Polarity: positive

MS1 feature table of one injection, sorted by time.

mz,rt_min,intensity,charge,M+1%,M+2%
540.522,15.28,3.8e1,-,-,-
660.591,15.28,2.5e1,-,-,-
617.550,15.28,1.8e1,-,-,-
536.482,15.29,6.0e1,-,-,-
265.249,15.29,3.6e1,-,-,-
563.511,15.29,2.7e1,-,-,-
480.428,15.29,2.5e1,-,-,-
542.528,15.29,2.3e1,-,-,-
765.418,15.30,2.8e1,-,-,-
664.641,15.30,1.9e1,-,-,-
469.425,15.30,1.6e1,-,-,-
550.492,15.31,5.7e1,-,-,-
496.461,15.31,4.0e1,-,-,-
525.481,15.31,3.0e1,-,-,-
138.982,15.31,2.9e1,-,-,-
553.520,15.31,2.3e1,-,-,-
595.616,15.31,2.0e1,-,-,-
514.505,15.31,1.5e1,-,-,-
615.216,15.31,5.6e1,-,-,-
101.015,15.31,4.6e1,-,-,-
522.459,15.31,4.5e1,-,-,-
496.452,15.31,3.8e1,-,-,-
453.758,15.31,3.3e1,-,-,-
672.590,15.31,2.2e1,-,-,-
535.460,15.31,2.0e1,-,-,-
642.581,15.31,1.7e1,-,-,-
125.976,15.31,1.5e1,-,-,-
592.537,15.32,6.0e1,-,-,-
567.535,15.32,2.7e1,-,-,-
967.478,15.32,1.9e1,-,-,-
156.991,15.32,1.7e1,-,-,-
596.562,15.33,5.3e1,-,-,-
508.455,15.33,5.3e1,-,-,-
638.609,15.33,3.4e1,-,-,-
565.505,15.33,2.6e1,-,-,-
504.428,15.33,1.6e1,-,-,-
145.957,15.34,4.9e1,-,-,-
142.994,15.34,3.8e1,-,-,-
505.222,15.34,3.7e1,-,-,-
581.533,15.34,2.8e1,-,-,-
167.988,15.34,1.8e1,-,-,-
665.621,15.34,1.5e1,-,-,-
606.556,15.35,5.1e1,-,-,-
554.524,15.35,4.4e1,-,-,-
616.538,15.35,3.9e1,-,-,-
558.465,15.35,2.8e1,-,-,-
579.533,15.35,2.5e1,-,-,-
103.962,15.35,2.4e1,-,-,-
690.647,15.35,1.8e1,-,-,-
714.647,15.35,1.6e1,-,-,-
427.279,15.36,7.3e1,-,-,-
646.591,15.36,3.2e1,-,-,-
482.440,15.36,2.9e1,-,-,-
551.508,15.36,2.8e1,-,-,-
244.878,15.36,1.6e1,-,-,-
124.964,15.36,1.4e1,-,-,-
632.568,15.37,4.4e1,-,-,-
593.540,15.37,3.2e1,-,-,-
674.606,15.37,2.7e1,-,-,-
146.983,15.37,2.7e1,-,-,-
561.490,15.37,2.4e1,-,-,-
635.579,15.37,2.0e1,-,-,-
183.960,15.37,1.9e1,-,-,-
603.377,15.37,1.5e1,-,-,-
101.512,15.37,4.2e1,-,-,-
650.606,15.37,4.1e1,1,49,-
646.578,15.37,4.1e1,-,-,-
636.589,15.37,4.0e1,-,-,-
480.416,15.37,2.6e1,-,-,-
539.501,15.37,2.5e1,-,-,-
656.578,15.37,2.4e1,-,-,-
541.182,15.37,1.9e1,-,-,-
700.605,15.37,1.8e1,-,-,-
113.519,15.37,1.6e1,-,-,-
715.134,15.37,1.6e1,-,-,-
610.577,15.38,5.0e1,-,-,-
223.984,15.38,4.7e1,-,-,-
555.529,15.38,2.5e1,-,-,-
656.567,15.38,2.0e1,-,-,-
663.616,15.38,1.7e1,-,-,-
215.124,15.38,1.6e1,-,-,-
548.484,15.39,5.9e1,-,-,-
578.530,15.39,5.8e1,-,-,-
554.535,15.39,4.0e1,-,-,-
623.600,15.39,3.0e1,-,-,-
547.463,15.39,2.4e1,-,-,-
619.540,15.39,2.2e1,-,-,-
660.596,15.40,3.9e1,-,-,-
581.543,15.40,3.2e1,-,-,-
631.560,15.40,2.1e1,-,-,-
504.415,15.40,1.5e1,-,-,-
115.969,15.41,5.0e1,-,-,-
607.567,15.41,2.9e1,-,-,-
117.965,15.41,2.3e1,-,-,-
509.451,15.41,2.2e1,-,-,-
608.568,15.42,4.9e1,-,-,-
531.231,15.42,1.7e1,-,-,-
124.966,15.42,1.5e1,-,-,-
634.577,15.42,5.0e1,-,-,-
650.617,15.42,4.7e1,-,-,-
